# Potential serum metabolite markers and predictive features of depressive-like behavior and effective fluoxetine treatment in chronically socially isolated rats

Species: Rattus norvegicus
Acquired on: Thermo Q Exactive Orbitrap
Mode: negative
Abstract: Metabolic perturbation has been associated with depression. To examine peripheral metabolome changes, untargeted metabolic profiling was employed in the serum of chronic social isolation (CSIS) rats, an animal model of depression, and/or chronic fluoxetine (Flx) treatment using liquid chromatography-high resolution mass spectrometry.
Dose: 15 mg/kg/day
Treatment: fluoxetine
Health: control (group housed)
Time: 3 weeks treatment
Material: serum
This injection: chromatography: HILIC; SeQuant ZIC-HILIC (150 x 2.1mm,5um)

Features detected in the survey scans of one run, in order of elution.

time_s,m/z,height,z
591,513.996,1.7e5,-
591,383.484,1.7e5,-
591,420.513,1.5e5,-
591,384.484,1.1e5,-
591,405.992,5.5e4,-
591,499.019,5.3e4,-
594,411.123,2.2e5,-
594,155.084,1.8e5,-
594,89.033,6.3e4,-
598,134.866,3.7e5,-
598,275.054,3.7e5,-
598,136.864,1.9e5,-
598,202.109,6.9e4,-
598,158.083,6.9e4,-
601,175.026,3.5e5,-
601,293.114,3.2e5,-
601,154.047,2.5e5,-
601,367.105,1.8e5,-
601,131.073,1.3e5,-
601,145.015,1.3e5,-
601,129.068,1.2e5,-
601,564.330,4.9e4,-
601,365.135,3.6e4,-
604,248.054,4.3e5,-
604,179.068,2.5e5,-
604,332.112,1.8e5,-
604,102.057,1.7e5,-
604,225.036,1.0e5,-
604,206.104,8.7e4,-
604,342.957,7.6e4,-
604,178.052,7.0e4,-
604,243.135,6.3e4,-
604,227.075,6.0e4,-
604,366.109,5.4e4,-
604,144.925,3.9e4,-
604,150.999,3.9e4,-
604,126.021,3.7e4,-
607,83.014,2.9e5,-
607,73.030,2.5e5,-
607,99.010,2.5e5,-
607,115.041,2.3e5,-
607,211.083,1.8e5,-
607,267.072,1.8e5,-
607,107.036,1.6e5,-
607,72.993,1.4e5,-
607,60.017,1.4e5,-
607,99.046,1.0e5,-
607,97.030,9.0e4,-
607,135.028,9.0e4,-
607,82.030,7.1e4,-
607,198.024,6.9e4,-
607,124.009,6.5e4,-
607,90.020,5.9e4,-
607,133.052,5.7e4,-
607,646.524,5.2e4,-
607,329.109,4.1e4,-
607,112.017,4.0e4,-
610,239.077,4.1e5,-
610,223.046,3.1e5,-
610,293.049,1.9e5,-
610,225.080,1.3e5,-
610,308.996,1.0e5,-
610,89.003,9.4e4,-
610,131.047,8.2e4,-
610,89.018,7.6e4,-
610,111.010,5.7e4,-
610,160.898,5.4e4,-
610,178.881,4.4e4,-
610,116.037,3.5e4,-
610,124.042,3.3e4,-
614,126.937,4.6e5,-
614,315.093,3.6e5,-
614,177.041,3.5e5,-
614,277.051,3.5e5,-
614,128.934,3.1e5,1
614,259.986,2.0e5,-
614,285.083,1.8e5,-
614,302.073,1.8e5,-
614,306.999,1.5e5,-
614,117.057,1.2e5,-
614,129.021,9.7e4,-
614,340.960,8.8e4,-
614,163.026,6.6e4,-
614,120.902,6.6e4,-
614,132.031,5.8e4,-
614,144.031,5.4e4,-
614,104.955,5.1e4,-
617,147.031,4.8e5,1
617,117.021,4.1e5,-
617,102.958,1.8e5,-
617,115.005,1.3e5,-
617,120.014,5.8e4,-
617,310.096,4.6e4,-
617,163.062,2.9e4,-
617,159.031,2.8e4,-
617,380.257,2.4e4,-
617,156.068,2.3e4,-
620,86.000,2.3e5,-
620,155.875,1.7e5,-
620,157.873,9.4e4,-
620,140.987,9.4e4,-
620,92.929,9.2e4,-
620,158.848,7.8e4,-
620,94.926,5.7e4,-
620,390.870,5.7e4,-
620,159.870,2.4e4,-
620,104.045,2.2e4,-
620,271.067,2.2e4,-
623,132.869,4.6e5,-
623,134.866,3.0e5,-
623,187.862,2.4e5,-
623,118.905,1.8e5,-
623,189.859,1.3e5,-
623,130.052,1.3e5,-
623,141.869,6.5e4,-
623,166.834,5.2e4,-
623,672.322,4.5e4,-
623,143.866,4.2e4,-
623,221.903,3.8e4,-
623,135.972,3.6e4,-
623,256.086,3.1e4,-
623,138.861,1.9e4,-
623,114.991,1.8e4,-
623,541.333,1.6e4,-
623,163.909,1.6e4,-
623,289.140,1.4e4,-
623,121.945,1.4e4,-
623,165.057,1.2e4,-
623,146.047,1.1e4,-
623,197.023,1.1e4,-
627,82.955,4.6e5,-
627,129.057,3.9e5,-
627,100.947,2.7e5,-
627,84.952,1.7e5,-
627,157.013,1.0e5,-
627,66.010,8.5e4,-
627,83.025,8.0e4,-
627,170.834,6.5e4,-
627,92.976,4.6e4,-
627,119.948,4.1e4,-
627,162.983,3.5e4,-
627,168.837,3.5e4,-
627,248.922,3.5e4,-
627,203.937,3.3e4,-
627,172.831,3.2e4,-
627,183.005,2.5e4,-
627,210.932,2.2e4,-
627,249.942,2.1e4,-
627,218.964,2.1e4,-
627,267.953,1.9e4,-
627,175.943,1.9e4,-
627,94.982,1.6e4,-
627,362.875,1.4e4,-
627,145.088,1.3e4,-
627,118.017,1.2e4,-
630,132.068,3.2e5,-
630,187.943,2.9e5,-
630,232.931,1.9e5,1
630,229.937,1.0e5,-
630,146.967,1.0e5,-
630,229.953,9.3e4,-
630,186.935,8.5e4,-
630,278.124,8.3e4,-
630,233.930,7.3e4,-
630,208.935,6.5e4,-
630,334.000,5.9e4,-
630,172.959,4.6e4,-
630,192.989,3.7e4,-
630,188.943,3.5e4,-
630,157.932,3.2e4,-
630,180.974,2.9e4,-
630,142.945,2.6e4,-
630,275.958,2.6e4,-
630,146.984,2.4e4,-
630,263.017,2.3e4,-
630,302.136,2.2e4,-
630,185.948,1.9e4,-
630,142.052,1.8e4,-
630,286.912,1.8e4,-
630,84.991,1.6e4,-
630,84.939,1.5e4,-
630,118.006,1.1e4,-
630,457.236,9.9e3,-
630,135.073,9.5e3,-
633,289.973,3.8e5,-
633,99.927,3.6e5,-
633,171.948,2.7e5,-
633,173.963,1.6e5,-
633,244.968,1.1e5,1
633,101.935,1.1e5,-
633,188.950,1.1e5,-
633,201.958,1.1e5,-
633,155.953,1.1e5,-
633,221.013,9.5e4,-
633,117.930,9.5e4,-
633,145.925,8.1e4,-
633,241.974,6.4e4,-
633,96.961,4.7e4,-
633,246.978,4.6e4,-
633,254.034,4.5e4,-
633,89.016,4.4e4,-
633,245.947,4.4e4,-
633,245.966,3.9e4,-
633,114.935,3.7e4,-
633,128.930,3.4e4,-
633,203.018,3.1e4,-
633,142.930,2.6e4,-
633,151.041,2.2e4,-
633,174.003,2.2e4,-
633,110.026,2.2e4,-
633,234.955,1.9e4,-
633,235.954,1.6e4,-
633,69.009,1.4e4,-
633,77.016,1.3e4,-
633,211.109,1.3e4,-
637,303.083,1.0e5,-
637,111.021,9.2e4,-
637,96.010,6.4e4,-
637,93.010,3.3e4,-
637,194.925,2.5e4,-
637,122.001,2.2e4,-
637,134.001,1.9e4,-
637,189.932,1.7e4,-
637,68.014,1.0e4,-
640,71.014,4.3e5,-
640,81.046,2.0e5,-
640,125.037,1.6e5,-
640,235.926,4.7e4,-
640,192.929,4.3e4,-
640,224.078,3.2e4,-
643,145.951,4.3e4,-
643,217.120,4.2e4,-
643,309.023,2.6e4,-
643,121.006,1.1e4,-
647,625.910,3.8e5,-
647,118.932,2.8e5,-
647,340.908,1.6e5,-
647,424.870,1.4e5,-
647,120.929,8.4e4,-
647,370.815,6.6e4,-
647,196.948,6.2e4,-
647,510.829,5.2e4,-
647,442.813,4.8e4,-
647,454.776,4.5e4,-
647,372.812,4.5e4,-
647,540.735,4.3e4,-
647,700.716,3.1e4,-
647,250.130,3.0e4,-
647,366.868,3.0e4,-
647,622.700,2.9e4,-
647,274.890,1.7e4,-
650,128.965,4.5e5,-
650,552.762,3.5e5,-
650,280.908,1.2e5,-
650,448.831,1.2e5,-
650,128.969,1.1e5,-
650,364.869,9.4e4,-
650,508.831,9.3e4,-
650,142.976,9.0e4,-
650,128.945,8.4e4,-
650,128.952,8.3e4,-
650,256.947,7.8e4,-
650,532.792,7.4e4,-
650,616.754,7.4e4,-
650,592.793,7.1e4,-
650,286.853,6.2e4,-
650,218.991,4.8e4,-
650,170.971,3.9e4,-
650,534.791,3.9e4,-
650,450.829,3.8e4,-
650,88.005,3.4e4,-
650,618.752,2.5e4,-
650,342.906,2.3e4,-
650,470.875,2.0e4,-
650,294.179,1.6e4,-
653,115.053,1.6e5,-
653,755.327,3.1e4,-
657,132.068,1.4e5,-
657,130.966,5.5e4,-
660,697.311,4.1e5,-
660,243.968,2.8e5,-
660,157.013,2.0e5,-
660,99.927,7.1e4,-
660,138.032,4.4e4,-
660,174.957,3.0e4,-
663,103.041,4.6e5,-
663,71.014,2.8e5,-
663,190.929,2.6e5,-
663,86.000,2.3e5,-
663,146.940,1.2e5,-
663,134.866,1.0e5,-
663,155.875,7.6e4,-
663,136.864,4.8e4,-
663,273.145,2.5e4,-
663,140.036,2.5e4,-
663,181.073,2.3e4,-
663,342.120,1.7e4,-
666,186.089,1.9e5,-
666,221.013,1.1e5,-
666,98.950,8.6e4,-
666,231.099,7.1e4,-
666,145.063,4.8e4,-
666,100.947,4.1e4,-
666,245.053,3.1e4,-
666,244.968,3.1e4,-
666,102.021,1.8e4,-
670,286.978,3.3e5,-
670,106.982,2.6e5,-
670,207.969,1.7e5,-
670,66.010,1.0e5,-
670,171.948,7.7e4,-
670,134.896,7.1e4,-
670,289.973,6.6e4,-
670,145.009,3.5e4,-
670,229.953,3.3e4,-
670,94.982,2.0e4,-
670,100.005,1.8e4,-
673,74.024,2.3e5,-
673,124.016,1.6e5,-
673,187.942,1.4e5,-
673,89.003,7.4e4,-
673,159.078,7.0e4,-
673,232.931,6.7e4,-
673,115.005,5.8e4,-
673,229.937,4.8e4,-
673,173.963,4.7e4,-
673,155.953,4.0e4,-
673,148.992,4.0e4,-
673,201.958,2.7e4,-
673,166.015,2.0e4,-
673,157.038,1.9e4,-
673,69.009,1.2e4,-
676,258.979,4.5e5,-
676,387.114,4.3e5,-
676,147.031,4.1e5,-
676,105.020,3.1e5,-
676,128.934,2.8e5,-
676,117.021,2.5e5,-
676,274.974,1.4e5,-
676,144.031,1.4e5,-
676,304.071,1.2e5,-
676,341.109,1.1e5,-
676,118.905,9.3e4,-
676,230.997,8.0e4,-
676,83.025,8.0e4,-
676,145.052,7.5e4,-
676,82.954,5.5e4,-
676,126.021,5.2e4,-
676,175.026,3.7e4,-
676,120.902,3.6e4,-
676,159.067,3.4e4,-
676,172.959,3.2e4,-
676,191.057,2.4e4,-
676,114.935,2.2e4,-
676,180.067,1.8e4,-
676,82.030,1.7e4,-
680,126.937,4.0e5,-
680,72.009,3.3e5,-
680,215.033,2.3e5,-
680,202.013,1.9e5,-
680,293.176,8.5e4,-
680,89.047,7.9e4,-
680,242.052,7.1e4,-
680,190.019,3.2e4,-
680,114.021,2.0e4,-
686,322.013,1.7e5,-
686,254.026,1.3e5,-
689,112.973,2.1e5,-
689,65.434,1.8e5,-
689,112.999,1.7e5,-
689,768.899,1.6e5,-
689,238.932,1.1e5,-
689,510.881,9.3e4,-
693,738.888,4.6e5,1
693,731.880,4.5e5,-
693,663.893,4.3e5,-
693,225.000,4.1e5,-
693,360.974,3.9e5,-
693,292.987,3.6e5,-
693,428.961,3.5e5,-
693,806.876,3.4e5,-
693,629.900,3.4e5,-
693,127.002,2.8e5,-
693,632.924,2.3e5,-
693,712.893,1.8e5,-
693,131.073,1.8e5,-
693,79.239,1.5e5,-
693,555.406,1.4e5,2
693,62.241,1.4e5,-
693,374.906,1.3e5,-
693,306.919,1.3e5,-
693,96.236,1.3e5,-
693,874.864,1.3e5,-
693,644.905,1.2e5,-
693,91.975,1.2e5,-
693,104.955,1.2e5,-
693,113.234,1.2e5,-
696,262.976,3.3e5,-
696,113.019,3.1e5,-
696,102.958,2.8e5,-
